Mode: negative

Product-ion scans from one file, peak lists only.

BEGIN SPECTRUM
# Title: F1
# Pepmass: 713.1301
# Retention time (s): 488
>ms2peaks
[713.1298, 100]
END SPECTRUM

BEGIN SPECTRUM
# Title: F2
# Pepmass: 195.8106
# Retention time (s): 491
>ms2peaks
[160.8420, 84]
[195.8109, 100]
END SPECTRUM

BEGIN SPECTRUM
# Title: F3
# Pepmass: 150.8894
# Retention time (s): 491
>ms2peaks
[118.8997, 100]
[150.8896, 36]
END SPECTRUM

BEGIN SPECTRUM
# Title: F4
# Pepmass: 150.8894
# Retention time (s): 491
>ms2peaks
[118.8997, 100]
[150.8895, 36]
END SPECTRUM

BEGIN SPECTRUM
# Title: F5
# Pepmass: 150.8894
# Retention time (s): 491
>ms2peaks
[118.8998, 100]
[150.8896, 36]
END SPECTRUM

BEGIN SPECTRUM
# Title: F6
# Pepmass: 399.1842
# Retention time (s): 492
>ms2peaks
[99.9258, 5]
[115.9208, 31]
[116.9286, 2]
[382.1819, 1]
[399.1849, 100]
END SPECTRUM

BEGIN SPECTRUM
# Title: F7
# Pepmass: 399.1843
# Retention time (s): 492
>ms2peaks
[99.9259, 6]
[115.9208, 33]
[116.9287, 2]
[399.1849, 100]
END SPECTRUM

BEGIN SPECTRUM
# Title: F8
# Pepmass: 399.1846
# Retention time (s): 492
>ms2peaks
[115.9209, 68]
[116.9212, 8]
[116.9286, 57]
[117.9288, 7]
[134.8947, 15]
[136.8917, 5]
[381.1955, 5]
[383.1899, 100]
[384.1924, 30]
END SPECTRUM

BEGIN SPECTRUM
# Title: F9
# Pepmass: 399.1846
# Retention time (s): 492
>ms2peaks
[99.9259, 5]
[115.9209, 32]
[116.9287, 2]
[399.1853, 100]
END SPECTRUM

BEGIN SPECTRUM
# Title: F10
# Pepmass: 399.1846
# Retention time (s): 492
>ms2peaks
[59.0134, 9]
[99.9260, 5]
[115.9210, 29]
[378.9810, 4]
[399.1852, 100]
END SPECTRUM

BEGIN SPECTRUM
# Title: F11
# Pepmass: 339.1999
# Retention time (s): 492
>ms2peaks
[99.9257, 5]
[115.9205, 2]
[183.0118, 4]
[339.2003, 100]
END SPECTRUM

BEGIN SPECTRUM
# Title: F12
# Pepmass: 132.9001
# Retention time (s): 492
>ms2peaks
[115.9207, 100]
[132.9002, 54]
END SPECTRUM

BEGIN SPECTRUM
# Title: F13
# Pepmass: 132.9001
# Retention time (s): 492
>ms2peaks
[115.9207, 100]
[132.9001, 51]
END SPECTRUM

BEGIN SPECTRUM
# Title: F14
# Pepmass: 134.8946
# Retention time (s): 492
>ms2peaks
[99.9257, 2]
[134.8947, 100]
END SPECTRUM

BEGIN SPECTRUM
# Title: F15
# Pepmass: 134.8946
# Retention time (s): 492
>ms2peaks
[99.9257, 2]
[134.8946, 100]
END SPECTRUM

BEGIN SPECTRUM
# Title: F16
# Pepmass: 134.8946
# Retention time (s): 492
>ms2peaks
[99.9256, 2]
[134.8946, 100]
END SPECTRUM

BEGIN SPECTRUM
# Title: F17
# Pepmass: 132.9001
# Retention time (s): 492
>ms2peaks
[115.9207, 100]
[132.9001, 41]
END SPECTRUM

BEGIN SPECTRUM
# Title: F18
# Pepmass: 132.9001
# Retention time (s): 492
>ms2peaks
[115.9207, 100]
[132.9001, 43]
END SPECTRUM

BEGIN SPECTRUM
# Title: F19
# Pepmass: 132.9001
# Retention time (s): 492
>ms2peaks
[115.9206, 100]
[132.9000, 52]
END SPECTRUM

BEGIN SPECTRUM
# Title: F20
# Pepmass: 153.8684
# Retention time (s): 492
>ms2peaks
[121.8969, 12]
[153.8687, 100]
END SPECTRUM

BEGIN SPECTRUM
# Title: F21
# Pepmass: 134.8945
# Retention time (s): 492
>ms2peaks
[99.9256, 2]
[134.8947, 100]
END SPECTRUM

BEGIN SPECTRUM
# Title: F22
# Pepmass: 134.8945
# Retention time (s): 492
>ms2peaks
[99.9257, 2]
[134.8947, 100]
END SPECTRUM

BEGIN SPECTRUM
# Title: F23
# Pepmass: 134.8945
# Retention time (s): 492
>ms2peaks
[99.9256, 2]
[134.8946, 100]
END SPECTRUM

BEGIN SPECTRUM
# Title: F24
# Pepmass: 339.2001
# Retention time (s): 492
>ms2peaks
[339.2006, 100]
END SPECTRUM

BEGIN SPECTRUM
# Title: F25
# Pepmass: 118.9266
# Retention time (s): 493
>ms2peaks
[101.9239, 13]
[118.9257, 100]
END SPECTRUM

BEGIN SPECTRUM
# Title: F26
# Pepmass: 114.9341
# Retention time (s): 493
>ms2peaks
[97.9315, 18]
[99.9259, 8]
[114.9343, 100]
END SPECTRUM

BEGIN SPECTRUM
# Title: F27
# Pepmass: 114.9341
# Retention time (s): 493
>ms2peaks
[97.9314, 18]
[99.9258, 7]
[114.9342, 100]
END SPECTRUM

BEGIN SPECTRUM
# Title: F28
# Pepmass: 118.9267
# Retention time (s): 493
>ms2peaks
[101.9238, 14]
[118.9254, 100]
END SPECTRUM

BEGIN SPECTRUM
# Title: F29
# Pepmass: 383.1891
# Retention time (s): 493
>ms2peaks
[99.9258, 21]
[115.9207, 13]
[116.9286, 32]
[383.1895, 100]
END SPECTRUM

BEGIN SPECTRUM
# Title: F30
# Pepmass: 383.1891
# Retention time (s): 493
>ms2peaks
[99.9258, 14]
[115.9207, 10]
[116.9286, 24]
[383.1895, 100]
END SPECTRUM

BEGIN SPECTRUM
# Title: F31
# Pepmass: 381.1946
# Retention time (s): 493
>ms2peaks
[97.9313, 14]
[99.9258, 2]
[113.9262, 10]
[114.9340, 25]
[116.9285, 3]
[369.1961, 1]
[381.1957, 100]
END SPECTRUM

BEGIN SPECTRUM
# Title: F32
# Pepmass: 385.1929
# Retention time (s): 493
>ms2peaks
[99.9258, 6]
[100.9259, 6]
[101.9240, 6]
[115.9207, 3]
[116.9205, 3]
[116.9286, 7]
[117.9190, 3]
[117.9286, 7]
[118.9260, 9]
[385.1922, 100]
END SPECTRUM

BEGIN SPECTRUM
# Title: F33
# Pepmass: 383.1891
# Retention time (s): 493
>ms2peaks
[99.9257, 21]
[115.9207, 13]
[116.9285, 33]
[383.1895, 100]
END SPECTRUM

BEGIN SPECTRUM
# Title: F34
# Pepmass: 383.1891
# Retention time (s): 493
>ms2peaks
[99.9258, 15]
[115.9207, 10]
[116.9285, 25]
[383.1892, 100]
END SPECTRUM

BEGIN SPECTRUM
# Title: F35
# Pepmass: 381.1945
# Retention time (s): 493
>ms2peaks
[97.9312, 15]
[99.9257, 2]
[113.9260, 10]
[114.9339, 25]
[116.9284, 3]
[381.1957, 100]
END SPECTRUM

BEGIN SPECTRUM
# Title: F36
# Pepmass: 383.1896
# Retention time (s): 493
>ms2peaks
[99.9259, 21]
[115.9209, 12]
[116.9288, 32]
[383.1901, 100]
END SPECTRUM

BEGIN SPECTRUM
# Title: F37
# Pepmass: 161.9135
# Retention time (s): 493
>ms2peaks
[115.9207, 100]
[161.9137, 27]
END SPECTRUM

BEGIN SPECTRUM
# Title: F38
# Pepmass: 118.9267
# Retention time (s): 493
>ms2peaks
[101.9240, 15]
[118.9258, 100]
END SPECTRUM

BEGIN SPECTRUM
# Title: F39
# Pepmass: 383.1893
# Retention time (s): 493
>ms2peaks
[99.9258, 20]
[115.9208, 13]
[116.9286, 32]
[383.1898, 100]
END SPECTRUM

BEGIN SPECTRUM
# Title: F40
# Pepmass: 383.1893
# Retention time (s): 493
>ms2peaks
[99.9259, 16]
[115.9208, 10]
[116.9287, 26]
[383.1898, 100]
END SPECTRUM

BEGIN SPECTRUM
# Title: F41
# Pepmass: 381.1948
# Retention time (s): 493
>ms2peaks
[97.9314, 15]
[99.9258, 2]
[113.9262, 10]
[114.9341, 25]
[115.9208, 2]
[116.9286, 4]
[381.1959, 100]
END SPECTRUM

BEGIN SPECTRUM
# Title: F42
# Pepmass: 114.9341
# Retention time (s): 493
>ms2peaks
[97.9313, 18]
[99.9258, 10]
[114.9341, 100]
END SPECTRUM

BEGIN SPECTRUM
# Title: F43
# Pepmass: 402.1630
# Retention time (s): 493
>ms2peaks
[99.9258, 15]
[115.9207, 4]
[116.9286, 4]
[118.8997, 12]
[134.8947, 2]
[135.9025, 7]
[366.1866, 8]
[402.1636, 100]
END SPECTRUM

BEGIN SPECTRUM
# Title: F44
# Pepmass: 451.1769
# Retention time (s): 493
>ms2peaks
[451.1768, 100]
END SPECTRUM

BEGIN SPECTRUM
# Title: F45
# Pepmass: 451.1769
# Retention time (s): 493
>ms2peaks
[99.9259, 12]
[115.9208, 10]
[116.9287, 21]
[383.1900, 100]
[451.1751, 4]
END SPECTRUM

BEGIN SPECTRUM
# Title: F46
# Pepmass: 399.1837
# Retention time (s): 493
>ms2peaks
[99.9258, 6]
[115.9207, 34]
[116.9285, 2]
[399.1843, 100]
END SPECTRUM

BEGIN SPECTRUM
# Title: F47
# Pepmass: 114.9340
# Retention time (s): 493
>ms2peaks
[97.9313, 18]
[99.9257, 10]
[114.9340, 100]
END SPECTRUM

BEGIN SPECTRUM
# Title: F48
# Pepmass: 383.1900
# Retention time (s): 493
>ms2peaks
[99.9259, 21]
[115.9210, 13]
[116.9288, 33]
[383.1904, 100]
END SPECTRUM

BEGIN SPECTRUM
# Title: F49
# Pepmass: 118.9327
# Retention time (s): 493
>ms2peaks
[101.9242, 100]
END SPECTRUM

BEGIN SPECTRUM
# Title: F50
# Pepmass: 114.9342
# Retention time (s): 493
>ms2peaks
[113.9264, 100]
[114.9343, 85]
END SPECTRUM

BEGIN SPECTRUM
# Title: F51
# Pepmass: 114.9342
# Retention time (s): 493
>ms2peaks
[97.9314, 18]
[99.9259, 7]
[114.9343, 100]
END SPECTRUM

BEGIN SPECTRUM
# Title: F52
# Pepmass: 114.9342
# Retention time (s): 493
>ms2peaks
[97.9315, 17]
[99.9260, 9]
[114.9343, 100]
END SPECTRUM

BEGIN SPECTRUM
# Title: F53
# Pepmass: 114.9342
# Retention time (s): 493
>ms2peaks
[97.9314, 17]
[99.9259, 7]
[114.9343, 100]
END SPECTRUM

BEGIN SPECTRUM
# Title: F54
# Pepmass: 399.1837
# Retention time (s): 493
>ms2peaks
[99.9258, 5]
[115.9208, 29]
[399.1843, 100]
END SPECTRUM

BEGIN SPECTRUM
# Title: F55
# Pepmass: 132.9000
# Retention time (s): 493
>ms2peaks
[115.9207, 100]
[132.9001, 43]
END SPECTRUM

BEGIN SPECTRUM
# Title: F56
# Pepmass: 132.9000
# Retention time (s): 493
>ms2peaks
[115.9207, 100]
[132.9001, 47]
END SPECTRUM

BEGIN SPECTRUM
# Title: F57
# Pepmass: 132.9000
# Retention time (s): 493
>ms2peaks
[115.9208, 100]
[132.9003, 49]
END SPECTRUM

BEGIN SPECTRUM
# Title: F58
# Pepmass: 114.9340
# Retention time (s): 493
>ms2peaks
[97.9312, 18]
[99.9257, 9]
[114.9339, 100]
END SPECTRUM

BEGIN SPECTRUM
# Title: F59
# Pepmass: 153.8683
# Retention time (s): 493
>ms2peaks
[121.8969, 8]
[153.8687, 100]
END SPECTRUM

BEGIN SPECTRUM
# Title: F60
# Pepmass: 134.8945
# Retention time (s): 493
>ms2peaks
[99.9257, 2]
[134.8947, 100]
END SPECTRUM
